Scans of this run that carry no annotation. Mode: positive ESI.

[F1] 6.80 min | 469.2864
<peaks>
155.008:100
98.983:96
229.044:19
57.033:16
173.019:11
95.084:9
57.069:8
97.100:7
434.457:7
443.156:7
372.826:7
337.413:6
262.118:6
69.069:6
452.307:6
155.185:6
182.087:6
84.869:6
89.954:5
</peaks>

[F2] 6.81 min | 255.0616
<peaks>
255.061:100
105.032:32
209.093:24
199.072:14
137.021:9
177.052:5
109.099:4
227.066:4
57.992:4
152.828:3
91.053:3
103.119:3
113.869:3
85.100:3
</peaks>

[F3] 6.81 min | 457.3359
<peaks>
84.080:100
457.334:12
130.085:11
91.053:5
67.053:4
147.111:4
105.068:3
79.053:3
81.069:3
93.069:3
394.306:3
129.100:3
119.084:2
131.084:2
</peaks>

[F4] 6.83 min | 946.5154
<peaks>
287.171:100
116.069:72
86.095:61
243.146:48
120.079:47
70.064:40
462.232:35
315.165:32
271.140:29
716.388:28
263.135:26
259.177:24
299.135:22
577.295:21
525.302:21
91.053:20
569.325:19
541.329:19
297.156:19
356.229:19
174.089:17
412.218:15
</peaks>

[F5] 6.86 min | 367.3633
<peaks>
86.095:100
367.364:87
69.069:17
67.053:7
108.104:6
55.054:6
120.995:6
292.714:6
79.995:5
</peaks>

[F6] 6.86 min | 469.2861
<peaks>
155.008:100
98.983:88
173.019:15
229.045:14
57.033:13
97.100:9
83.084:8
69.069:8
268.754:7
115.873:7
113.077:6
66.076:5
</peaks>

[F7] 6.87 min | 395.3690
<peaks>
395.369:100
114.101:31
72.080:26
336.320:23
97.075:11
335.337:9
378.340:8
69.069:7
83.084:6
55.054:5
115.085:5
227.045:5
81.069:4
97.100:4
95.084:4
346.314:4
79.053:4
135.116:4
93.069:4
54.043:3
</peaks>

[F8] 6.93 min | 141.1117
<peaks>
141.112:100
112.085:89
85.075:44
98.070:24
116.970:24
118.966:14
71.059:10
73.039:9
100.075:7
58.065:6
117.978:5
70.064:5
95.084:4
59.930:4
58.942:4
</peaks>

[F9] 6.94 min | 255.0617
<peaks>
255.061:100
105.032:47
209.093:28
199.072:17
137.022:7
57.069:5
222.798:5
100.028:5
192.949:4
</peaks>

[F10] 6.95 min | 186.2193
<peaks>
186.219:100
130.157:18
118.966:15
119.974:13
115.953:10
57.069:9
133.962:8
59.940:7
74.095:7
100.965:6
117.958:4
162.965:4
132.955:4
116.959:3
60.937:3
118.973:3
62.928:3
155.860:3
</peaks>

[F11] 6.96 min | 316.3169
<peaks>
316.317:100
88.074:18
70.064:12
106.085:9
57.069:9
298.305:8
102.090:4
71.084:4
60.044:4
85.100:2
69.069:2
57.067:1
133.929:1
264.088:1
96.869:1
204.129:1
179.939:1
151.939:1
95.085:1
58.964:1
</peaks>

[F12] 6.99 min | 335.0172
<peaks>
255.061:100
335.016:23
199.073:12
137.022:10
227.068:7
147.026:3
91.053:3
</peaks>

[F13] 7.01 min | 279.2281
<peaks>
219.054:100
201.043:50
173.049:12
171.033:4
95.048:2
</peaks>

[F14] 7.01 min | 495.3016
<peaks>
98.983:100
155.008:91
173.019:20
81.069:16
229.044:14
95.084:11
67.053:9
57.033:9
109.100:7
341.298:7
83.084:7
97.100:6
69.069:6
55.054:5
57.069:4
111.115:3
247.054:3
79.053:3
109.928:2
71.085:2
</peaks>

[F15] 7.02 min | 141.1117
<peaks>
141.111:100
112.085:79
85.075:38
116.970:28
98.070:24
118.965:18
71.059:9
58.065:9
59.930:6
97.063:6
100.075:5
73.039:4
</peaks>

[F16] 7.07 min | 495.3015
<peaks>
155.008:100
98.983:97
173.019:21
229.044:21
95.084:12
81.069:11
341.300:9
109.100:9
57.033:8
67.053:8
69.069:7
57.069:7
83.084:6
97.100:5
55.054:5
247.054:4
71.085:4
85.100:3
495.296:3
101.058:2
417.313:2
125.965:2
</peaks>

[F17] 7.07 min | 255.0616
<peaks>
255.061:100
105.032:42
209.092:25
199.072:10
137.021:7
81.069:6
194.069:5
181.061:5
195.135:5
120.013:5
</peaks>

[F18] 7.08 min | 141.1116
<peaks>
141.111:100
112.085:78
85.075:38
116.970:30
98.070:18
118.966:17
71.059:10
58.064:7
117.968:4
73.039:4
</peaks>

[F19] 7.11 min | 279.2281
<peaks>
219.054:100
201.044:48
173.049:12
171.033:3
95.048:3
53.038:2
</peaks>

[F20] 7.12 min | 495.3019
<peaks>
98.983:100
155.008:84
173.019:22
229.044:17
95.084:12
57.033:11
81.069:11
341.299:7
109.099:6
67.053:6
97.100:6
69.069:5
83.084:5
123.115:3
57.069:3
55.054:3
71.084:3
75.043:3
247.055:2
85.100:2
431.484:2
231.990:2
</peaks>

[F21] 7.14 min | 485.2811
<peaks>
313.269:100
57.069:27
71.085:26
98.983:17
57.033:10
95.084:9
85.100:9
449.262:8
227.926:8
81.069:7
155.008:7
55.054:7
55.990:6
</peaks>

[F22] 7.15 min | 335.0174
<peaks>
255.061:100
335.017:19
137.021:10
199.073:7
141.105:5
</peaks>

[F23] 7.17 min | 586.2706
<peaks>
464.211:100
297.120:44
237.098:7
299.137:6
123.042:6
313.374:5
107.883:5
184.800:5
95.970:4
</peaks>

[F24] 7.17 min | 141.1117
<peaks>
141.111:100
112.085:90
85.075:43
116.970:28
98.070:23
118.965:19
98.983:11
71.059:9
57.934:6
58.064:6
59.930:5
73.038:5
97.063:5
132.964:4
96.079:4
</peaks>

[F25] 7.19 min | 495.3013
<peaks>
98.983:100
155.008:81
173.019:21
229.043:16
81.069:12
95.084:12
341.298:10
67.053:9
83.084:9
57.033:8
69.069:7
57.069:5
55.054:5
109.100:5
97.100:4
71.085:3
247.054:3
116.993:3
137.130:3
477.285:2
376.431:2
309.056:2
</peaks>

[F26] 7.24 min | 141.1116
<peaks>
141.111:100
112.085:81
85.075:35
116.970:29
98.070:26
71.059:12
118.966:11
58.065:9
59.930:6
98.983:5
100.074:5
83.084:4
99.928:4
102.955:4
69.044:3
74.996:3
</peaks>

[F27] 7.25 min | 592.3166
<peaks>
301.150:100
592.317:70
299.135:62
466.226:55
467.233:53
180.099:35
167.092:27
108.079:21
122.095:19
302.153:15
394.207:13
273.156:12
300.141:12
220.130:11
303.167:8
291.166:7
273.119:7
227.115:7
288.143:7
468.235:6
438.196:6
166.084:6
</peaks>

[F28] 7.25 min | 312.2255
<peaks>
98.983:100
155.044:16
211.106:13
267.169:11
142.827:4
57.069:4
95.083:4
294.721:3
</peaks>

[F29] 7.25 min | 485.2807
<peaks>
313.269:100
57.069:27
98.983:20
81.069:15
71.085:11
155.008:10
442.382:9
449.257:9
240.224:8
85.100:8
87.090:7
87.941:6
76.923:6
</peaks>

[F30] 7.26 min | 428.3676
<peaks>
85.027:100
428.368:44
60.080:13
396.672:6
411.360:5
255.711:5
87.970:5
96.913:4
67.908:4
</peaks>

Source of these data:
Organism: Mus musculus
Instrument: Q Exactive
Study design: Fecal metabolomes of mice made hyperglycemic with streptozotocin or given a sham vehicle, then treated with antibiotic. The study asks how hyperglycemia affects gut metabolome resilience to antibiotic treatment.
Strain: C57BL/6J
Material: feces
Method: Q Exactive
Dataset: Hyperglycemic Gut Antibiotic Resilience
Accession: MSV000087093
